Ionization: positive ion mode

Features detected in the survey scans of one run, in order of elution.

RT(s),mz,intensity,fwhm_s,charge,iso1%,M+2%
542,117.941,4.9e0,3,-,-,-
543,169.986,1.4e1,3,-,-,-
543,165.993,8.4e0,3,-,-,-
543,149.030,6.6e0,3,-,-,-
544,474.262,4.4e1,8,-,-,-
544,433.262,2.7e1,3,-,-,-
544,159.972,8.1e0,6,-,-,-
544,102.513,5.1e0,7,-,-,-
545,487.125,8.1e0,8,-,-,-
545,267.128,2.5e1,5,-,-,-
545,124.965,5.1e0,4,-,-,-
546,419.233,2.6e1,3,-,-,-
546,121.072,2.6e1,10,-,-,-
546,114.978,9.6e0,4,-,-,-
546,155.006,3.5e1,3,-,-,-
546,102.095,2.2e1,12,-,-,-
547,486.096,1.5e1,3,-,-,-
547,112.520,9.9e0,4,-,-,-
547,140.957,6.1e0,5,-,-,-
548,184.994,1.6e1,6,-,-,-
548,101.079,5.1e0,9,-,-,-
548,111.524,1.3e1,11,-,-,-
548,158.009,8.5e0,5,-,-,-
548,102.034,5.1e0,10,-,-,-
549,142.965,1.4e1,4,-,-,-
549,140.996,1.1e1,8,-,-,-
549,165.990,6.1e0,2,-,-,-
550,143.966,1.5e1,6,-,-,-
550,140.953,4.4e0,4,-,-,-
550,184.996,1.4e1,3,-,-,-
551,389.200,1.9e1,6,-,-,-
551,158.018,8.1e0,5,-,-,-
552,115.970,2.3e1,4,-,-,-
552,101.076,6.1e0,8,-,-,-
553,182.991,2.8e1,3,-,-,-
553,474.258,2.8e1,6,-,-,-
553,267.135,1.8e1,8,-,-,-
554,111.987,2.2e1,12,-,-,-
554,102.130,5.1e0,5,-,-,-
555,201.013,2.4e1,7,-,-,-
556,419.244,2.8e1,9,-,-,-
556,121.066,1.6e1,4,-,-,-
556,128.957,4.2e1,14,-,-,-
557,186.963,3.5e1,8,-,-,-
557,102.013,7.1e0,7,-,-,-
558,112.964,8.1e0,4,-,-,-
558,147.970,5.1e0,4,-,-,-
558,241.896,1.8e1,4,-,-,-
558,137.999,5.1e0,5,-,-,-
559,142.969,1.3e1,8,-,-,-
559,100.013,7.1e0,3,-,-,-
560,130.974,3.9e1,12,-,-,-
560,141.003,1.1e1,6,-,-,-
561,112.522,1.0e1,6,-,-,-
562,110.022,3.3e1,26,-,-,-
562,145.962,7.1e0,5,-,-,-
562,139.995,2.1e1,13,-,-,-
562,143.964,1.6e1,11,-,-,-
562,114.977,7.1e0,6,-,-,-
563,158.008,9.5e0,2,-,-,-
563,243.894,8.1e0,3,-,-,-
564,126.960,7.1e0,8,-,-,-
564,111.989,1.8e1,4,-,-,-
564,165.995,8.7e0,4,-,-,-
565,155.000,3.9e1,4,-,-,-
566,110.526,5.1e0,9,-,-,-
567,107.082,5.1e0,4,-,-,-
567,101.007,5.1e0,4,-,-,-
568,111.987,1.9e1,6,-,-,-
568,130.973,3.3e1,11,-,-,-
568,201.016,2.5e1,5,-,-,-
568,100.014,9.0e0,6,-,-,-
569,102.094,2.6e1,5,-,-,-
569,115.969,1.7e1,5,-,-,-
569,102.020,5.1e0,2,-,-,-
569,139.991,1.9e1,4,-,-,-
570,114.976,9.1e0,3,-,-,-
570,101.016,4.3e0,5,-,-,-
570,184.990,1.8e1,7,-,-,-
571,156.983,7.9e0,2,-,-,-
571,140.996,1.0e1,4,-,-,-
571,117.965,7.1e0,7,-,-,-
572,101.074,6.1e0,5,-,-,-
572,109.026,5.1e0,5,-,-,-
573,241.897,1.5e1,7,-,-,-
573,165.996,8.7e0,6,-,-,-
573,112.517,8.1e0,3,-,-,-
574,165.988,5.1e0,5,-,-,-
574,102.016,6.7e0,2,-,-,-
575,111.526,1.9e1,16,-,-,-
576,139.994,2.4e1,5,-,-,-
576,171.151,5.1e0,7,-,-,-
576,110.024,2.6e1,6,-,-,-
576,102.128,5.1e0,6,-,-,-
577,139.997,1.9e1,4,-,-,-
577,236.189,5.1e0,4,-,-,-
578,117.960,1.0e1,7,-,-,-
578,100.013,6.8e0,4,-,-,-
578,115.970,2.0e1,18,-,-,-
578,112.963,1.2e1,3,-,-,-
